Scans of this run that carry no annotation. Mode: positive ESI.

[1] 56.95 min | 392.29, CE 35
#MZ,rel_int [%]
148.93,100
279.25,65
280.25,64
261.62,64
167.29,62
329.19,55
187.00,51
375.22,42
356.12,35
357.08,33
180.93,25
237.33,23
150.17,17
374.15,17
370.36,14
139.23,14
303.11,10

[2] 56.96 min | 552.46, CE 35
#MZ,rel_int [%]
534.41,100
472.45,95
488.46,92
507.40,66
550.04,57
490.13,52
407.31,50
339.19,38
239.23,38
333.15,25

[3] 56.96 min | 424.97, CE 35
#MZ,rel_int [%]
179.20,100
342.43,56
320.43,32

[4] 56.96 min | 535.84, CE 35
#MZ,rel_int [%]
299.31,100
275.86,47
494.83,43
389.32,23
472.26,17
461.30,15

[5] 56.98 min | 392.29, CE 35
#MZ,rel_int [%]
149.39,100
235.33,71
279.74,66

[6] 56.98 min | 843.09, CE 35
#MZ,rel_int [%]
807.38,100
666.03,46
557.49,33

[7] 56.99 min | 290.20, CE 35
#MZ,rel_int [%]
273.15,100
162.95,45
226.48,42
215.02,27
254.69,26
231.30,22
255.32,15

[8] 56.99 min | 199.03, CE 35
#MZ,rel_int [%]
157.83,100
180.92,39
122.97,39
80.90,23
94.90,22
82.32,21
163.24,20
111.06,19
78.90,16
107.26,16
157.04,14
58.31,14
125.19,13
140.06,13
128.13,9
199.32,9
155.06,8
97.26,7
72.00,6
120.89,6
98.82,6
140.89,6
183.73,5
182.04,5

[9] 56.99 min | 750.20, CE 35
#MZ,rel_int [%]
602.57,100

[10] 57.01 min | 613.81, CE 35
#MZ,rel_int [%]
526.63,100
434.61,84
571.90,36
358.96,35
283.08,35
557.01,22
480.18,21
389.48,18

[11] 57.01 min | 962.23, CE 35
#MZ,rel_int [%]
449.16,100

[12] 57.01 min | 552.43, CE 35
#MZ,rel_int [%]
515.95,100
534.19,29
253.32,14
505.76,11

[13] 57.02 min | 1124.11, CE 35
#MZ,rel_int [%]
867.56,100
798.56,70
914.54,45

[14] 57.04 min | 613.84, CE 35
#MZ,rel_int [%]
576.96,100
469.22,30
358.61,25

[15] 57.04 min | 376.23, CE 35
#MZ,rel_int [%]
359.12,100
341.31,59
279.26,46
327.25,41
330.78,41
358.12,32
247.40,30
182.06,24
224.94,14
309.44,14
219.23,14
205.10,10
323.01,10
313.14,8
267.29,8

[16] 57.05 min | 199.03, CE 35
#MZ,rel_int [%]
181.05,100
163.00,38
158.03,30
99.99,20
99.08,19
179.79,19
94.98,19
171.22,17
107.14,17
97.10,16
82.90,14
115.13,11
78.81,10
110.89,10
96.03,9
137.29,9
120.81,8
98.00,7
164.08,7
135.16,7
86.04,7
133.12,6
114.28,6
138.03,6
100.92,5
80.93,5
128.18,4

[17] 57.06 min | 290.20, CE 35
#MZ,rel_int [%]
272.97,100
253.28,37
98.98,27
202.31,24
239.01,11

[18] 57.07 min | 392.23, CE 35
#MZ,rel_int [%]
322.06,100
155.09,75
112.76,67
279.95,66
261.25,57
374.36,56
289.46,53
311.99,53
279.24,49
140.79,33
375.21,33
156.89,25
384.56,15

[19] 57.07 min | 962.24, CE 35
#MZ,rel_int [%]
683.81,100
600.60,41
944.99,15

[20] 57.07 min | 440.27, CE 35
#MZ,rel_int [%]
423.47,100
411.71,55
255.23,52
282.16,38
357.45,29
206.09,25
135.17,24
277.15,23
404.32,15

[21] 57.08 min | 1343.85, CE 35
#MZ,rel_int [%]
593.84,100
382.14,98
640.28,61

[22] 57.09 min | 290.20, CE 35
#MZ,rel_int [%]
273.16,100
272.18,42
226.82,27
171.18,25
234.72,23
181.01,20
255.18,15
229.48,14
148.16,12
245.37,9
248.98,8
193.17,8
219.34,7
178.88,7
270.38,5

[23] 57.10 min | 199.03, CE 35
#MZ,rel_int [%]
158.06,100
181.04,90
121.00,54
164.28,31
98.00,26
69.04,26
97.10,22
108.07,21
94.99,20
128.09,20
96.46,19
123.04,16
136.10,13
82.97,11
80.01,11
139.15,10
85.90,10
163.11,9
84.01,9
68.22,9
84.72,8
171.02,7
114.27,7
107.10,7
93.16,7
153.20,6
67.04,5
135.00,5

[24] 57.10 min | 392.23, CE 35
#MZ,rel_int [%]
374.05,100
150.10,78
112.66,60
213.13,56
357.25,48
167.56,41
279.05,36
375.42,32
288.52,29
260.33,29

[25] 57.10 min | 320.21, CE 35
#MZ,rel_int [%]
302.57,100
270.85,76
149.40,40
285.07,40
212.33,38
115.02,29
187.19,28
271.66,28
303.29,23
284.06,21
235.12,21
226.66,21
127.04,14
96.76,14
239.21,13
225.14,12
273.83,10
282.88,10
167.16,6
245.02,6

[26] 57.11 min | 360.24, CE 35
#MZ,rel_int [%]
342.08,100
324.43,95
351.55,89
325.08,54
163.15,47
348.40,46
172.95,28
211.19,26
242.79,25
289.12,24
307.51,22
302.98,21
241.21,20
263.00,15
311.14,13
318.78,10

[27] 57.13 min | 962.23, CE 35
#MZ,rel_int [%]
949.66,100
428.76,41

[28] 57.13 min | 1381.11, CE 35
#MZ,rel_int [%]
1222.65,100
1326.69,58
1371.25,27
791.57,18

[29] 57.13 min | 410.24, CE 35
#MZ,rel_int [%]
282.39,100
391.96,39
294.21,38
382.68,31
374.01,21
350.16,11

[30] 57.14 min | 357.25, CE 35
#MZ,rel_int [%]
339.20,100
321.27,8
163.97,6
333.84,6
219.35,6
263.07,5
315.88,5

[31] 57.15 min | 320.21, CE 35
#MZ,rel_int [%]
159.23,100
244.73,75
217.15,64
303.38,54
209.40,50
288.02,48

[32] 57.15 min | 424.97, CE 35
#MZ,rel_int [%]
269.11,100
351.24,46
248.25,41
179.25,32
338.40,31
323.42,28
302.31,27
365.15,25
265.25,21
281.39,19
329.95,17

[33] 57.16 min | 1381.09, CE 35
#MZ,rel_int [%]
814.93,100
965.26,81
1085.36,43

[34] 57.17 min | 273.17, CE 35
#MZ,rel_int [%]
254.97,100
232.04,26
229.15,22
227.09,20
214.83,20
147.36,16
250.08,15
239.11,13
139.00,13
213.20,11
255.60,6
241.23,5

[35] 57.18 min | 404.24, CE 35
#MZ,rel_int [%]
337.59,100
369.04,69
386.99,56
224.96,47
355.35,42
396.99,34
252.86,33
240.41,26
123.91,23
373.20,21
362.69,18

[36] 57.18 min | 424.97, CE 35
#MZ,rel_int [%]
407.16,100
380.31,52
402.06,50
325.34,27
347.08,26
276.49,23
307.44,20
361.16,11

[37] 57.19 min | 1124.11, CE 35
#MZ,rel_int [%]
1087.49,100
477.69,71
924.15,53
1005.18,50
693.35,20
937.80,20

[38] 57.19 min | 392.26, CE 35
#MZ,rel_int [%]
280.02,100
149.01,83
374.37,74
149.96,68
278.96,34
206.16,26
260.95,24
383.15,23
193.07,18
166.94,15
207.16,13
320.08,13
262.03,12
356.56,11
168.84,10

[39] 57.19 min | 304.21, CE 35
#MZ,rel_int [%]
286.35,100
287.20,67
209.47,34
273.06,25
262.51,18
151.13,14
197.18,9
242.94,7

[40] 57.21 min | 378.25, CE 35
#MZ,rel_int [%]
361.15,100
343.12,69
342.25,65
359.76,58
144.75,51
344.57,44
360.37,41
217.00,32
150.96,31
213.00,30
163.14,28
293.45,27
291.02,25
329.26,24
289.17,21
180.94,19
311.10,19
278.89,16
184.86,15
227.22,15
159.11,14
218.81,14
152.98,14
258.94,14
346.78,14
139.03,14
212.21,11
199.39,11

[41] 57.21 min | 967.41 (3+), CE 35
#MZ,rel_int [%]
1995.09,100
1964.22,82
1987.90,68
1990.19,68
1962.79,64
1979.07,55
1958.50,54
1988.85,45
1993.24,40
1934.71,40
1893.82,31
1991.64,31
1948.09,24
1981.53,24
1881.20,23
1998.05,22
1918.57,22
1985.08,21
1949.64,19
1944.15,17
1972.60,17
1913.84,16
1965.16,15
1974.40,15
1926.65,14
1999.58,13
1887.35,13
1946.47,13

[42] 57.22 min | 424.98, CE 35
#MZ,rel_int [%]
406.46,100
407.41,65
388.95,54
367.31,51
295.19,39
320.28,38
339.55,32
337.37,28
307.21,23
343.12,23
365.25,21
263.33,15
393.27,14
203.00,12
318.37,12
364.12,11
279.83,11
275.14,10
383.37,10
296.14,9
297.33,9
285.36,8
236.96,8
396.61,7
170.84,6

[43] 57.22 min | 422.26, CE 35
#MZ,rel_int [%]
405.30,100
349.42,91
386.88,91
386.20,71
376.20,59
395.11,58
355.38,44
233.46,29
391.29,25
240.89,19
278.96,19
293.26,18
262.09,16
285.00,15

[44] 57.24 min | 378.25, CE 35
#MZ,rel_int [%]
360.29,100
361.21,67
307.30,43
183.16,30
212.99,27
342.80,25
346.98,20
288.60,18
369.11,18
336.86,17
233.08,16
161.07,15
189.13,14
351.01,13
328.87,13
295.13,13
163.19,12
315.08,11
144.79,11
279.64,11
302.09,9
261.02,8
240.34,7
313.48,7
216.80,7
309.30,5
299.50,5
117.00,5

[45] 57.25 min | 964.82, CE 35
#MZ,rel_int [%]
912.08,100
654.26,35

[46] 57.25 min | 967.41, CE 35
#MZ,rel_int [%]
904.15,100
856.72,82
821.16,47
930.93,29
672.42,25
792.57,12

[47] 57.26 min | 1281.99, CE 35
#MZ,rel_int [%]
619.26,100
815.18,15

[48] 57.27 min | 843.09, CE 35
#MZ,rel_int [%]
823.24,100
624.53,20
478.86,7

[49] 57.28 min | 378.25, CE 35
#MZ,rel_int [%]
360.91,100
270.29,98
289.06,93
314.99,83
253.33,71
165.06,65
336.25,49
335.02,46
318.24,41
361.73,39
273.24,39
209.17,35
343.27,32
360.02,32
299.14,30
324.38,24
328.71,21

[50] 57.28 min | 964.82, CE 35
#MZ,rel_int [%]
915.52,100
685.24,99
964.68,91
668.24,44
804.21,43
881.06,38
260.50,34
329.84,34
358.79,22
490.34,18

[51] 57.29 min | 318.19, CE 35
#MZ,rel_int [%]
254.95,100
96.93,88
156.88,74
276.64,64
287.08,50
168.90,50
275.73,44
183.13,44
314.76,38
272.69,32
282.77,25

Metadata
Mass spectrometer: LTQ-FT (Thermo Fisher Scientific)
This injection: blank or medium control
Title: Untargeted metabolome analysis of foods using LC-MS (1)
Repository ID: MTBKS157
